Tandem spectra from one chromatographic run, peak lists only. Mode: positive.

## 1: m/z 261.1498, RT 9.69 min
98.974 100
98.986 36
99.977 44
139.999 26
141.003 9
159.010 18
160.034 51
201.047 52
201.064 10
220.097 11
244.119 23

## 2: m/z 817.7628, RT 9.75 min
518.428 36
519.443 35
520.445 58
521.457 47
522.459 83
544.445 36
545.457 51
546.461 100
548.475 39
571.473 30
572.477 66
573.488 34
574.491 78
575.502 31
576.507 73
600.506 25
602.524 44
800.687 76

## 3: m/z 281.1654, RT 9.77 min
121.028 5
122.031 3
123.033 4
149.023 50
150.027 80
151.028 100
205.085 5
206.089 8
207.092 16
281.163 25

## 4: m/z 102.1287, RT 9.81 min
57.072 2
58.068 7
60.047 86
60.084 26
74.098 5
84.081 2
102.128 100

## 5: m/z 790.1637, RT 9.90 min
124.997 3
184.072 100
185.075 13
186.075 3
519.439 3
519.457 3
547.470 3
604.525 4
604.563 4
605.550 75
787.065 2

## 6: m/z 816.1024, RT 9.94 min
184.073 100
185.077 4
547.471 2
797.687 5

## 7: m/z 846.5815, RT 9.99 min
546.461 23
547.469 48
548.476 74
549.480 74
550.492 31
551.495 30
572.476 29
573.484 62
574.491 100
575.494 96
576.507 12
577.509 12
600.507 30
601.511 40
602.522 12
603.527 15
811.709 12
829.720 66

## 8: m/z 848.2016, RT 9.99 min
546.461 9
547.468 31
548.471 53
549.477 70
550.482 63
551.492 29
552.497 17
572.476 11
573.480 36
574.489 72
575.494 98
576.497 100
577.506 12
601.510 21
602.513 29
603.531 9
604.531 9
830.720 57

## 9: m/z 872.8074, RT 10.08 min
184.074 42
550.491 7
551.494 6
572.475 12
573.487 84
574.491 30
575.500 100
576.507 30
577.510 33
597.487 6
598.491 21
599.498 46
600.507 16
601.517 87
603.528 14
837.726 11
855.738 76
869.957 9

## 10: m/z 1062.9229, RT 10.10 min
264.268 3
427.304 2
600.612 2
616.597 2
618.612 12
630.630 1
636.610 1
1044.911 58
1062.930 100

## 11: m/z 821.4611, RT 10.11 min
237.221 5
521.455 48
522.459 38
523.471 10
524.475 11
547.470 74
548.474 52
549.485 100
550.488 68
575.502 48
576.505 42
577.518 9
578.521 11
603.535 4
604.537 7
803.709 3
804.714 12
819.122 3

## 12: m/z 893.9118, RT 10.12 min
88.113 100
89.072 5
89.116 29
116.145 6
548.462 8
549.498 13
573.492 6
578.556 7
621.493 7
825.699 21
834.634 5
834.731 8
858.687 8
858.725 5
876.731 8
876.788 15
890.825 6
890.949 14

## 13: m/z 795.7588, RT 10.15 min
495.442 9
496.445 16
521.457 53
522.461 100
523.470 32
524.476 57
549.487 32
550.493 67
551.503 11
552.506 26
577.518 5
578.523 14
793.185 2

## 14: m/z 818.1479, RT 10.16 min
124.997 3
184.072 100
185.076 18
186.080 8
519.443 7
520.552 5
521.459 29
523.475 4
545.448 13
547.473 81
549.480 8
551.509 4
573.489 23
575.492 12
578.507 8
633.583 41
800.784 7

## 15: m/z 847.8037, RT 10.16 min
237.221 5
263.238 7
264.241 4
547.471 71
548.474 65
549.486 50
550.489 58
573.486 49
574.489 52
575.501 86
576.504 100
601.519 26
602.522 42
603.535 6
604.538 13
812.721 7
830.730 47
845.055 8

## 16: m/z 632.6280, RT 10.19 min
252.265 4
264.269 43
282.278 7
602.617 1
614.621 10
630.620 1
632.633 100

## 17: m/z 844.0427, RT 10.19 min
124.998 2
184.073 100
185.067 2
185.088 2
547.448 2
547.469 5
547.498 10
549.483 9
571.482 4
573.482 3
573.511 10
575.507 23
577.500 4
601.512 3
601.531 6
659.591 26
659.623 7
842.005 6

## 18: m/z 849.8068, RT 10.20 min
547.469 5
548.473 21
549.480 44
550.487 63
551.493 65
552.496 49
573.485 8
574.489 37
575.494 78
576.500 100
577.509 90
578.512 77
602.521 9
603.525 20
604.529 21
814.724 4
832.734 31
847.045 4

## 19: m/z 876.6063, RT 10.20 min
573.480 3
574.491 26
575.493 66
576.498 96
577.505 100
578.512 80
579.516 41
600.508 3
601.510 12
602.518 34
603.524 69
604.526 82
605.533 50
691.645 6
841.745 6
858.750 6
859.753 48
873.978 4

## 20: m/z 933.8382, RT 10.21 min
102.128 10
103.131 3
104.072 4
635.519 2
851.702 100
875.701 5
875.742 3
915.867 2
915.904 9
916.729 4
916.752 3
933.848 64

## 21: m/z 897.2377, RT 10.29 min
239.236 3
293.227 5
311.237 8
313.274 6
549.481 2
551.503 100
552.506 36
599.503 2
623.501 52
624.506 22
879.743 10
880.740 9

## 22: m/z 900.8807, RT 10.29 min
184.073 7
263.236 6
575.499 7
576.505 9
577.509 10
599.501 38
600.503 74
601.509 87
602.518 75
603.523 79
604.536 31
605.537 32
627.526 10
628.535 5
629.540 8
865.753 17
883.761 100
897.916 7

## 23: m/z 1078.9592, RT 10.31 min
184.072 2
264.267 6
614.621 6
632.630 17
634.648 5
650.637 3
652.656 13
795.678 3
796.689 5
1060.943 100
1078.950 95

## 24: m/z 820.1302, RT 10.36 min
184.082 7
185.077 2
237.219 2
519.460 4
521.454 14
521.472 11
522.451 7
523.473 18
547.451 26
547.476 48
548.480 30
549.484 100
549.511 26
575.488 10
575.523 27
577.518 33
634.599 6
761.601 4

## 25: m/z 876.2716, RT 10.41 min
263.238 4
265.253 4
339.291 3
574.491 3
575.502 72
576.505 100
577.516 51
578.520 69
579.527 5
601.518 48
602.522 83
603.533 32
604.537 59
605.543 4
840.754 3
858.763 21
872.988 2

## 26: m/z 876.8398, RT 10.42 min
263.237 5
264.240 4
265.252 5
266.257 3
574.490 3
575.502 57
576.505 99
577.509 100
578.520 70
579.524 66
601.519 36
602.522 78
603.525 82
604.537 54
605.540 56
841.755 7
859.766 46
873.999 7

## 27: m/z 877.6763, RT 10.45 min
264.238 2
265.247 2
575.502 14
576.507 53
577.511 96
578.516 100
579.525 64
580.527 45
601.517 9
602.521 41
603.526 76
604.531 71
605.541 21
606.543 18
842.754 3
859.763 2
860.766 25
874.991 4

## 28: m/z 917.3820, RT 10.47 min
611.879 14
612.884 100
613.891 68
614.894 8

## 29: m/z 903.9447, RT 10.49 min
265.251 3
340.292 3
577.513 4
578.518 6
579.523 4
580.525 3
600.507 5
601.515 22
602.521 60
603.526 96
604.532 100
605.540 55
606.544 48
629.542 7
630.546 8
868.774 6
886.786 47
900.919 5

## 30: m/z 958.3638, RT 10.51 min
74.098 3
88.113 100
102.128 13
603.543 3
625.532 4
653.553 3
674.511 3
675.529 2
675.551 3
676.541 5
871.712 3
900.743 9
955.837 6
958.350 11
958.372 7

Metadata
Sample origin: Mus musculus
Time: 24 weeks of age
Material: sciatic nerve
Strain: C57BL/6
Treatment: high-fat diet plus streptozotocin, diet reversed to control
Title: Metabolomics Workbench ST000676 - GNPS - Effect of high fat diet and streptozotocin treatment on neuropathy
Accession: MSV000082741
